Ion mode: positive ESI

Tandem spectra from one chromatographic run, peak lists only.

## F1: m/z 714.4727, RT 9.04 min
(117.090,13)
(157.121,8)
(173.154,9)
(307.267,8)
(309.276,22)
(310.282,7)
(323.259,7)
(711.455,9)
(711.500,9)
(711.531,7)
(711.568,9)
(711.980,7)
(712.493,7)
(714.471,100)

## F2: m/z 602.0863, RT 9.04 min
(81.031,22)
(175.132,19)
(186.121,19)
(215.148,30)
(247.827,33)
(273.184,22)
(302.708,13)
(371.238,11)
(411.361,100)
(412.368,20)
(438.285,16)
(545.364,11)
(599.390,27)
(600.435,14)

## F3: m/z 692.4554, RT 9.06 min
(89.061,9)
(279.236,9)
(283.260,11)
(309.275,25)
(323.259,22)
(611.414,10)
(640.070,10)
(673.972,10)
(689.466,14)
(689.527,14)
(689.981,13)
(690.480,18)
(690.951,13)
(692.458,100)

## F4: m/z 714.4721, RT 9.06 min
(158.113,10)
(173.148,11)
(175.135,14)
(307.697,8)
(309.277,19)
(323.257,7)
(447.287,8)
(670.464,7)
(673.236,7)
(695.488,7)
(711.584,8)
(711.950,8)
(712.487,16)
(714.475,100)

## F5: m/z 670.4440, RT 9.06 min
(139.106,20)
(283.285,12)
(307.249,15)
(309.281,33)
(323.250,17)
(326.135,13)
(451.241,13)
(570.714,14)
(632.146,20)
(654.627,12)
(667.465,20)
(667.522,18)
(667.952,21)
(670.442,100)

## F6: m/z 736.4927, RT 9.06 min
(153.133,43)
(175.135,43)
(213.146,38)
(310.285,52)
(323.259,45)
(353.754,38)
(431.298,46)
(503.830,42)
(680.448,41)
(702.941,48)
(722.946,36)
(732.984,75)
(733.988,100)
(734.503,85)

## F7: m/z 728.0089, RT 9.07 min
(141.176,10)
(309.281,14)
(311.299,16)
(693.459,12)
(724.003,11)
(724.488,24)
(724.984,19)
(725.028,11)
(725.482,25)
(725.542,22)
(726.010,26)
(726.451,11)
(726.498,38)
(728.010,100)

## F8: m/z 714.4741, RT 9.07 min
(185.134,15)
(214.147,18)
(243.175,14)
(263.244,9)
(272.204,18)
(309.284,28)
(343.207,9)
(360.753,8)
(555.879,11)
(667.011,9)
(711.473,18)
(711.984,14)
(712.474,16)
(714.473,100)

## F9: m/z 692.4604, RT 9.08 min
(149.120,12)
(196.885,11)
(265.171,11)
(283.259,20)
(307.262,12)
(309.275,35)
(325.282,10)
(674.605,10)
(688.009,11)
(689.371,10)
(690.467,21)
(690.541,12)
(690.634,12)
(692.462,100)

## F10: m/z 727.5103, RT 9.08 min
(117.089,6)
(166.128,7)
(193.174,5)
(309.285,7)
(670.433,6)
(723.991,11)
(724.477,16)
(724.543,5)
(724.990,5)
(725.022,9)
(725.494,17)
(725.592,5)
(726.001,9)
(727.507,100)

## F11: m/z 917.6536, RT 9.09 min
(307.255,8)
(309.289,8)
(832.044,8)
(836.540,9)
(837.046,9)
(913.637,9)
(914.101,17)
(914.603,18)
(914.747,11)
(915.097,16)
(915.594,25)
(915.711,11)
(916.127,10)
(917.654,100)

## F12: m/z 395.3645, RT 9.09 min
(81.066,10)
(109.114,11)
(119.071,11)
(145.102,28)
(147.114,14)
(158.969,11)
(159.117,17)
(166.127,10)
(168.994,11)
(173.129,18)
(213.162,10)
(256.215,15)
(393.215,29)
(395.369,100)

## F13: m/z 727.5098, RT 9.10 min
(115.111,5)
(144.073,4)
(262.254,5)
(309.278,7)
(310.314,4)
(315.207,4)
(351.737,4)
(723.996,6)
(724.240,4)
(724.491,9)
(724.982,7)
(725.539,6)
(725.974,9)
(727.505,100)

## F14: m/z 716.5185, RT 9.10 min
(115.111,23)
(117.092,18)
(173.158,17)
(185.134,22)
(214.157,20)
(231.195,9)
(233.168,15)
(243.180,9)
(272.197,20)
(309.279,10)
(371.231,10)
(712.474,9)
(714.473,100)
(714.976,89)

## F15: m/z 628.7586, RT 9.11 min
(111.116,9)
(131.086,10)
(263.247,9)
(273.181,9)
(371.247,12)
(423.244,11)
(487.325,10)
(625.314,10)
(625.464,10)
(625.958,15)
(626.414,22)
(626.917,19)
(627.257,9)
(628.760,100)

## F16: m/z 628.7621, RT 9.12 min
(81.029,7)
(97.098,7)
(197.023,8)
(227.931,7)
(239.269,8)
(254.106,6)
(265.247,10)
(306.205,9)
(323.265,6)
(331.222,7)
(625.033,15)
(626.411,26)
(626.920,20)
(628.756,100)

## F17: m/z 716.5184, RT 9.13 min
(115.111,13)
(117.089,16)
(173.155,12)
(175.133,19)
(185.131,32)
(214.153,39)
(233.171,16)
(243.183,16)
(272.698,16)
(301.220,22)
(359.260,13)
(713.475,12)
(714.472,100)
(714.971,62)

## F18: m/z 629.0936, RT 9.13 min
(209.026,9)
(247.831,18)
(371.234,8)
(443.348,8)
(447.292,8)
(541.981,8)
(599.391,7)
(625.772,8)
(626.433,21)
(626.682,7)
(626.915,19)
(627.338,11)
(627.417,14)
(629.093,100)

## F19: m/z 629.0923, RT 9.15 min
(114.106,4)
(166.128,4)
(190.897,7)
(243.182,5)
(272.157,4)
(285.814,5)
(325.220,4)
(402.947,5)
(626.422,25)
(626.913,10)
(627.096,5)
(627.188,5)
(627.426,12)
(629.091,100)

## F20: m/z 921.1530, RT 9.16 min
(117.092,64)
(175.135,100)
(215.144,46)
(233.162,60)
(302.208,43)
(309.279,64)
(447.288,44)
(789.986,59)
(834.538,42)
(917.115,57)
(917.614,86)
(918.116,43)
(918.666,50)
(919.120,50)

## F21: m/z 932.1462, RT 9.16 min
(303.168,4)
(327.150,4)
(505.332,4)
(821.561,4)
(894.373,5)
(926.707,4)
(928.118,4)
(928.236,4)
(928.673,4)
(929.604,4)
(929.671,9)
(930.226,6)
(930.632,19)
(932.142,100)

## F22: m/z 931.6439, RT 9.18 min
(123.073,3)
(163.155,3)
(309.290,5)
(359.220,3)
(815.492,3)
(844.057,3)
(847.542,3)
(848.061,3)
(910.943,2)
(928.662,5)
(929.136,7)
(929.674,5)
(929.753,3)
(931.642,100)

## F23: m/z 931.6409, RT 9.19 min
(81.023,3)
(762.977,3)
(847.559,4)
(848.557,3)
(849.058,3)
(874.334,3)
(912.995,3)
(927.234,3)
(927.666,3)
(928.600,3)
(929.167,3)
(929.613,4)
(929.681,8)
(931.641,100)

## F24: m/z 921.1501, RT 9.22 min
(117.096,48)
(118.093,40)
(175.133,54)
(186.128,52)
(215.144,83)
(244.165,92)
(273.184,77)
(302.208,63)
(621.405,42)
(833.057,45)
(917.121,100)
(917.586,48)
(917.641,68)
(919.096,43)

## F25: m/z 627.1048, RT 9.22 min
(157.102,9)
(225.928,7)
(269.943,8)
(270.933,6)
(395.966,7)
(413.986,6)
(542.019,9)
(623.029,20)
(623.439,7)
(623.942,6)
(624.037,100)
(624.417,6)
(625.027,15)
(625.431,14)

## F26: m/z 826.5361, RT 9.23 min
(117.089,13)
(147.914,19)
(266.182,13)
(307.268,16)
(543.327,14)
(569.345,14)
(744.973,14)
(746.993,23)
(823.046,36)
(823.535,24)
(823.593,14)
(824.049,28)
(824.564,26)
(826.547,100)

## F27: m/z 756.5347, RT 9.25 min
(85.103,10)
(90.066,14)
(348.237,10)
(411.384,11)
(455.361,10)
(473.277,11)
(677.489,12)
(687.159,11)
(753.496,19)
(753.602,15)
(754.059,12)
(754.543,14)
(754.583,16)
(756.526,100)

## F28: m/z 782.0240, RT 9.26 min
(99.080,30)
(245.226,20)
(307.260,30)
(309.283,29)
(311.286,16)
(702.492,16)
(767.062,16)
(778.003,22)
(778.534,25)
(779.005,16)
(779.539,38)
(779.597,21)
(780.520,21)
(782.020,100)

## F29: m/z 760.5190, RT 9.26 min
(89.061,12)
(224.169,12)
(307.263,35)
(310.285,13)
(311.296,31)
(756.459,15)
(756.531,99)
(757.026,100)
(757.529,66)
(757.607,14)
(758.033,28)
(758.324,13)
(758.550,19)
(760.510,68)

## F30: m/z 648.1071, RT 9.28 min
(137.056,12)
(173.072,15)
(187.032,12)
(233.174,18)
(273.694,14)
(300.265,13)
(323.250,12)
(337.179,12)
(644.435,14)
(645.386,17)
(645.473,15)
(646.401,15)
(646.466,21)
(648.104,100)

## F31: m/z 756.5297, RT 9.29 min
(282.244,5)
(303.180,5)
(678.109,5)
(694.967,6)
(704.762,5)
(752.400,6)
(753.491,6)
(753.537,6)
(753.578,6)
(754.034,8)
(754.365,6)
(754.503,13)
(754.531,14)
(756.527,100)

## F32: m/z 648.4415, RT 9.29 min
(99.081,9)
(139.076,8)
(175.133,12)
(195.096,11)
(201.926,8)
(247.830,12)
(263.142,8)
(286.856,8)
(626.947,9)
(645.311,8)
(645.696,8)
(646.445,11)
(646.768,11)
(648.444,100)

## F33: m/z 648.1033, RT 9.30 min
(117.094,9)
(166.126,5)
(173.082,5)
(175.125,6)
(233.180,9)
(248.166,6)
(267.179,6)
(284.247,5)
(611.725,5)
(644.439,6)
(644.946,7)
(645.467,8)
(646.448,11)
(648.106,100)

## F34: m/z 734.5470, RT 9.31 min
(115.111,46)
(117.090,98)
(176.795,47)
(199.092,40)
(233.176,100)
(267.153,43)
(309.278,48)
(389.257,54)
(409.264,69)
(411.132,43)
(732.465,48)
(732.557,43)
(732.828,48)
(732.985,73)

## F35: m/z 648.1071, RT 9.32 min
(117.088,7)
(137.119,3)
(166.130,3)
(175.129,8)
(197.076,3)
(244.167,2)
(247.837,3)
(248.162,3)
(310.862,2)
(445.296,3)
(496.819,3)
(644.939,3)
(645.954,6)
(648.106,100)

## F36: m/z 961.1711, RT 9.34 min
(397.755,8)
(581.160,8)
(679.464,12)
(789.043,7)
(878.565,10)
(912.100,9)
(957.377,8)
(957.657,12)
(957.692,10)
(959.136,9)
(959.203,14)
(959.603,13)
(959.660,58)
(961.168,100)

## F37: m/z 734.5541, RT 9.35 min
(81.033,54)
(89.064,54)
(115.109,64)
(117.090,66)
(175.133,71)
(233.175,76)
(311.314,97)
(396.126,58)
(589.724,56)
(638.430,59)
(649.439,64)
(731.534,85)
(731.998,100)
(732.500,69)

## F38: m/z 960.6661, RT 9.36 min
(117.089,3)
(215.128,5)
(882.578,5)
(956.624,4)
(956.735,5)
(957.704,4)
(957.989,6)
(958.193,12)
(958.338,4)
(958.504,5)
(958.633,9)
(958.685,7)
(959.151,4)
(960.665,100)

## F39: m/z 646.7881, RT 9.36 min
(118.094,54)
(137.104,96)
(187.039,58)
(244.187,49)
(272.182,77)
(273.694,100)
(279.281,56)
(389.266,60)
(395.119,47)
(398.270,44)
(508.044,49)
(588.417,44)
(603.819,44)
(619.424,47)

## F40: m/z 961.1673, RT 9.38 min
(217.108,5)
(273.208,7)
(311.304,9)
(371.190,7)
(447.312,7)
(526.721,5)
(957.666,9)
(957.729,6)
(957.986,6)
(958.170,6)
(958.634,6)
(959.188,10)
(959.655,20)
(961.167,100)

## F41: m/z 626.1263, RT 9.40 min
(541.008,4)
(622.030,15)
(623.031,100)
(624.034,19)

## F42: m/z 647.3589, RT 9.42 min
(117.091,61)
(139.147,41)
(174.084,58)
(205.159,50)
(264.184,100)
(360.144,48)
(550.266,45)
(557.808,61)
(596.867,50)
(605.214,55)
(634.550,48)
(641.147,45)
(643.938,61)
(645.429,58)

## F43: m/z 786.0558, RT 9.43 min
(232.170,10)
(307.949,10)
(323.257,10)
(443.179,10)
(680.461,11)
(736.137,13)
(782.016,36)
(782.514,27)
(783.019,14)
(783.547,13)
(783.635,13)
(784.494,12)
(784.542,31)
(786.052,100)

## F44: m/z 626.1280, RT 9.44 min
(267.940,4)
(393.969,3)
(540.009,5)
(541.008,7)
(622.030,16)
(623.032,100)
(624.034,16)

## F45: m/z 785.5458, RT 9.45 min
(175.130,11)
(226.151,8)
(257.092,7)
(279.065,8)
(311.294,9)
(493.290,9)
(730.007,10)
(781.510,13)
(782.002,10)
(782.529,12)
(783.507,12)
(783.562,11)
(784.043,8)
(785.552,100)

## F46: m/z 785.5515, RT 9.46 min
(150.080,7)
(283.116,14)
(659.488,8)
(705.821,9)
(764.151,9)
(781.314,8)
(781.520,19)
(782.025,18)
(782.544,9)
(782.620,8)
(783.544,9)
(783.584,15)
(784.025,9)
(785.546,100)

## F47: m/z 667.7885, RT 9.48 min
(117.088,12)
(146.976,9)
(157.121,7)
(285.278,7)
(407.270,8)
(495.181,7)
(664.455,14)
(664.554,7)
(665.444,22)
(665.576,9)
(665.955,28)
(666.204,10)
(666.279,10)
(667.786,100)

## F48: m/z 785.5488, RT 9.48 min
(309.279,6)
(330.752,7)
(727.822,5)
(767.047,5)
(781.523,7)
(782.009,8)
(782.196,6)
(782.429,6)
(782.631,7)
(783.154,7)
(783.524,7)
(783.575,5)
(784.021,6)
(785.547,100)

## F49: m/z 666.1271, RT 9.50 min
(89.062,32)
(188.907,31)
(291.220,35)
(327.128,34)
(495.260,36)
(557.274,31)
(607.389,32)
(648.616,39)
(662.477,33)
(663.170,44)
(663.333,37)
(663.449,50)
(663.664,31)
(664.451,100)

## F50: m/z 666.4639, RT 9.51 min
(81.034,54)
(244.169,77)
(256.112,63)
(274.203,52)
(320.115,51)
(409.041,54)
(495.281,61)
(505.328,85)
(603.404,52)
(612.872,61)
(649.443,55)
(662.542,54)
(663.438,100)
(663.487,73)

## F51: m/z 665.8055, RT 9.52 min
(117.087,77)
(151.034,60)
(175.134,100)
(265.165,62)
(342.210,66)
(351.742,64)
(389.256,72)
(467.813,66)
(498.268,60)
(503.319,60)
(563.382,60)
(654.315,83)
(663.384,94)
(663.457,91)

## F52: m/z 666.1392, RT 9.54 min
(117.087,100)
(195.141,62)
(237.075,44)
(271.114,57)
(300.968,46)
(341.169,54)
(449.223,49)
(608.385,48)
(642.938,61)
(650.651,44)
(662.964,48)
(663.448,82)
(664.426,84)
(666.139,66)

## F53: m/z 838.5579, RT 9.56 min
(196.135,17)
(217.104,20)
(219.109,15)
(235.163,33)
(307.268,21)
(330.210,17)
(463.919,17)
(691.997,16)
(774.924,19)
(800.987,16)
(836.081,45)
(836.560,27)
(837.034,16)
(838.549,100)

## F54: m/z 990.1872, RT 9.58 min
(299.080,7)
(309.286,7)
(387.239,8)
(425.260,7)
(665.362,9)
(769.550,7)
(814.047,8)
(865.620,8)
(882.495,10)
(904.601,10)
(986.670,9)
(987.198,8)
(988.679,35)
(990.191,100)

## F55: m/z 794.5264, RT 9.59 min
(202.137,13)
(250.166,14)
(255.126,15)
(307.248,13)
(395.267,13)
(429.284,13)
(555.352,16)
(647.872,14)
(791.495,14)
(791.557,13)
(792.044,16)
(792.435,13)
(792.536,37)
(794.525,100)

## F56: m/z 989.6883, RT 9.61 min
(188.063,6)
(219.073,6)
(258.977,6)
(308.273,7)
(325.007,6)
(485.307,6)
(488.744,6)
(530.220,6)
(755.012,8)
(985.143,8)
(987.213,7)
(987.640,9)
(988.185,9)
(989.685,100)

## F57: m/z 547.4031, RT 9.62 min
(113.129,9)
(114.136,11)
(165.021,8)
(193.014,37)
(211.067,9)
(211.095,8)
(305.137,100)
(305.288,7)
(306.144,22)
(323.148,10)
(462.916,6)
(531.502,6)
(545.255,9)
(545.393,7)

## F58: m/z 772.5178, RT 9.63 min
(97.100,11)
(187.134,9)
(309.273,14)
(567.165,13)
(662.293,12)
(687.511,11)
(690.492,11)
(730.136,9)
(768.513,22)
(769.031,24)
(770.112,10)
(770.409,11)
(770.555,15)
(772.506,100)

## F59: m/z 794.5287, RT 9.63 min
(117.089,83)
(273.197,55)
(307.697,43)
(322.849,36)
(345.291,41)
(351.985,38)
(399.771,38)
(513.336,36)
(609.412,49)
(662.114,45)
(667.773,41)
(790.519,44)
(792.038,63)
(792.534,100)

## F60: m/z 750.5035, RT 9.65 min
(101.059,8)
(135.116,10)
(175.137,9)
(209.138,10)
(261.125,13)
(322.218,10)
(435.957,10)
(604.425,8)
(627.457,8)
(747.160,11)
(748.775,11)
(748.950,9)
(749.002,9)
(750.501,100)

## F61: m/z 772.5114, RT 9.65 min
(144.115,9)
(303.152,11)
(310.282,20)
(318.246,9)
(604.040,10)
(734.779,9)
(745.663,11)
(768.525,12)
(770.007,15)
(770.534,24)
(770.586,10)
(770.810,9)
(770.990,14)
(772.516,100)

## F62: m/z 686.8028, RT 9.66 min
(147.962,14)
(175.140,16)
(186.121,18)
(244.163,14)
(293.143,13)
(305.203,14)
(358.818,11)
(511.317,19)
(668.166,19)
(683.552,15)
(684.352,25)
(684.454,57)
(684.953,20)
(686.796,100)

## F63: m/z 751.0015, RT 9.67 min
(171.064,13)
(214.134,12)
(260.159,12)
(283.269,14)
(303.038,14)
(325.226,17)
(336.715,15)
(365.998,15)
(366.740,21)
(468.453,12)
(512.669,16)
(680.463,12)
(748.501,16)
(750.997,100)

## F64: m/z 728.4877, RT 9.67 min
(137.105,26)
(197.097,27)
(306.687,29)
(342.718,25)
(428.316,36)
(449.196,27)
(473.305,29)
(664.463,27)
(667.491,28)
(685.439,28)
(686.439,43)
(724.505,52)
(724.763,33)
(728.483,100)

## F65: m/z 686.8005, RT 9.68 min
(173.082,4)
(185.114,4)
(266.835,4)
(283.089,4)
(495.313,5)
(606.684,4)
(655.812,4)
(667.454,7)
(668.153,4)
(683.491,8)
(684.460,17)
(684.964,13)
(685.139,8)
(686.800,100)

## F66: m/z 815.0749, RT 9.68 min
(307.275,9)
(389.242,10)
(478.877,8)
(554.368,8)
(612.418,8)
(728.481,18)
(729.489,12)
(782.533,8)
(811.303,12)
(811.568,16)
(811.814,14)
(812.081,17)
(812.604,9)
(815.078,100)

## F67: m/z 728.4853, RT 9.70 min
(89.061,10)
(108.085,13)
(265.856,10)
(313.197,13)
(361.178,10)
(409.271,12)
(545.378,12)
(685.446,18)
(702.460,10)
(717.498,10)
(724.517,14)
(724.742,11)
(725.243,10)
(728.488,100)

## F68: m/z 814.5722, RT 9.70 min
(107.083,9)
(137.056,10)
(231.199,9)
(297.963,10)
(307.262,10)
(723.396,8)
(728.495,21)
(728.989,24)
(732.463,9)
(811.027,18)
(811.317,18)
(811.557,25)
(812.112,8)
(814.574,100)

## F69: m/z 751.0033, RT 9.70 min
(278.940,14)
(279.699,14)
(302.200,10)
(308.256,9)
(309.280,9)
(336.729,10)
(482.091,10)
(556.870,10)
(603.389,9)
(711.465,9)
(747.458,11)
(747.521,17)
(748.536,11)
(751.001,100)

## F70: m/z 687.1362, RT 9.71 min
(123.043,4)
(215.145,5)
(267.119,6)
(267.165,5)
(505.333,4)
(667.449,4)
(668.471,5)
(682.533,5)
(683.475,9)
(683.524,5)
(684.462,20)
(684.956,19)
(685.476,15)
(687.138,100)

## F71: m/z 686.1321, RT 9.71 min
(117.088,13)
(175.134,13)
(186.128,11)
(214.136,20)
(267.176,12)
(313.211,14)
(475.298,13)
(670.983,13)
(679.260,13)
(682.566,16)
(683.342,25)
(683.485,16)
(684.462,54)
(686.131,100)

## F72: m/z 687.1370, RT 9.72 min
(115.078,3)
(117.090,4)
(185.115,7)
(233.174,3)
(305.874,4)
(467.813,3)
(505.336,3)
(684.463,22)
(684.817,6)
(684.959,12)
(685.163,4)
(685.433,7)
(685.466,7)
(687.134,100)

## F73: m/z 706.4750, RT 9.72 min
(95.086,25)
(197.067,28)
(233.080,26)
(283.268,28)
(309.264,29)
(370.901,28)
(391.247,26)
(396.986,26)
(535.203,26)
(674.970,25)
(687.488,25)
(703.489,81)
(703.992,25)
(706.477,100)

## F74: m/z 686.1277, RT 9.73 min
(117.092,20)
(186.125,18)
(197.126,20)
(243.157,20)
(287.188,17)
(312.944,22)
(498.365,18)
(564.928,22)
(565.389,18)
(572.275,24)
(681.019,21)
(682.487,19)
(684.455,100)
(686.135,82)

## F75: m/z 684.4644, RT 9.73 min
(99.117,61)
(123.040,61)
(305.875,79)
(325.232,49)
(410.279,87)
(563.389,49)
(601.463,52)
(662.103,84)
(662.774,52)
(681.213,100)
(681.451,83)
(681.499,100)
(681.591,55)
(681.978,54)

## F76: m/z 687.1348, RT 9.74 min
(81.028,4)
(186.123,5)
(215.141,3)
(244.169,3)
(247.830,3)
(305.872,3)
(403.260,3)
(521.008,3)
(667.474,3)
(680.454,3)
(684.463,17)
(684.970,17)
(685.455,18)
(687.136,100)

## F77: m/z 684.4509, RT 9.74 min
(179.128,89)
(186.124,72)
(233.171,96)
(247.826,72)
(273.187,78)
(298.827,74)
(447.299,100)
(634.953,72)
(635.231,76)
(679.812,100)
(681.412,100)
(681.472,98)
(681.977,78)
(682.473,83)

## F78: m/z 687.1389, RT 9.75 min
(215.147,3)
(247.828,3)
(325.903,2)
(364.239,3)
(448.287,2)
(554.867,3)
(612.427,3)
(641.937,3)
(683.983,2)
(684.467,17)
(684.956,12)
(685.422,8)
(685.469,10)
(687.136,100)

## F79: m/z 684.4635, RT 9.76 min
(186.123,31)
(189.054,22)
(197.118,23)
(227.024,19)
(305.202,25)
(503.324,27)
(563.378,21)
(583.428,22)
(599.849,20)
(670.958,25)
(680.967,23)
(681.215,23)
(681.969,32)
(684.467,100)

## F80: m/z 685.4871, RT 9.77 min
(115.076,83)
(157.140,53)
(215.152,86)
(217.105,55)
(232.110,59)
(291.217,55)
(360.249,64)
(409.269,55)
(428.299,100)
(438.311,62)
(563.382,60)
(611.433,57)
(683.450,66)
(683.549,93)

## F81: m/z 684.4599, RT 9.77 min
(99.080,19)
(175.132,27)
(217.095,26)
(267.176,30)
(351.236,20)
(353.174,17)
(403.277,17)
(438.800,20)
(554.874,15)
(655.125,18)
(680.136,17)
(680.710,23)
(680.924,20)
(684.465,100)

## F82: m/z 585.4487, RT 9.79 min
(80.948,5)
(173.077,5)
(217.113,11)
(251.082,5)
(282.273,6)
(341.165,7)
(356.959,6)
(419.169,6)
(484.223,6)
(525.357,8)
(558.022,18)
(582.629,5)
(583.273,8)
(585.448,100)

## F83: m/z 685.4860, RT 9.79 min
(87.041,100)
(267.174,68)
(371.246,74)
(387.233,77)
(409.758,53)
(421.943,61)
(429.288,68)
(517.207,61)
(530.884,53)
(621.407,61)
(640.430,63)
(667.760,64)
(681.713,56)
(682.458,85)

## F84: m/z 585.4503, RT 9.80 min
(81.034,4)
(137.062,4)
(190.884,5)
(195.100,4)
(270.210,4)
(333.178,5)
(429.283,4)
(440.053,4)
(525.308,5)
(529.386,5)
(530.423,5)
(558.026,8)
(583.386,4)
(585.447,100)

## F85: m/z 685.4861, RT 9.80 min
(101.094,58)
(215.143,69)
(247.827,60)
(248.167,59)
(305.876,45)
(309.277,47)
(379.237,42)
(447.291,100)
(496.329,51)
(611.406,41)
(641.429,49)
(671.995,45)
(683.005,67)
(683.472,48)

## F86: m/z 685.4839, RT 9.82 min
(115.076,77)
(386.211,52)
(389.259,55)
(429.275,53)
(438.286,65)
(438.797,81)
(445.277,56)
(466.294,61)
(505.333,53)
(563.985,48)
(611.423,71)
(620.953,48)
(666.207,51)
(683.496,100)

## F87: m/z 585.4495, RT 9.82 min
(82.944,2)
(99.094,2)
(123.047,1)
(135.969,1)
(189.046,2)
(253.118,2)
(285.169,2)
(526.085,2)
(548.224,2)
(558.020,3)
(570.526,2)
(582.349,2)
(583.262,3)
(585.450,100)

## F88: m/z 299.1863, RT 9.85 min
(112.016,38)
(123.040,36)
(188.144,30)
(198.126,36)
(218.903,36)
(230.081,25)
(238.213,32)
(240.107,30)
(241.108,43)
(253.174,100)
(283.173,73)
(297.168,36)

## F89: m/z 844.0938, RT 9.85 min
(283.260,10)
(389.231,13)
(784.923,10)
(812.140,9)
(832.049,11)
(839.668,13)
(840.085,25)
(840.329,14)
(840.587,44)
(841.053,11)
(841.344,9)
(841.567,20)
(842.115,15)
(844.089,100)

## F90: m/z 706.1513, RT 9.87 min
(155.136,10)
(173.079,12)
(234.077,9)
(285.858,14)
(370.072,10)
(457.036,8)
(561.365,8)
(629.393,9)
(687.141,11)
(702.968,8)
(703.484,9)
(704.155,12)
(704.497,10)
(706.142,100)

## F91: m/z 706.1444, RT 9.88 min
(97.073,5)
(157.140,5)
(217.102,6)
(349.085,6)
(661.440,6)
(677.008,6)
(687.464,9)
(691.939,7)
(702.506,6)
(703.499,12)
(703.991,6)
(704.154,7)
(704.479,8)
(706.143,100)
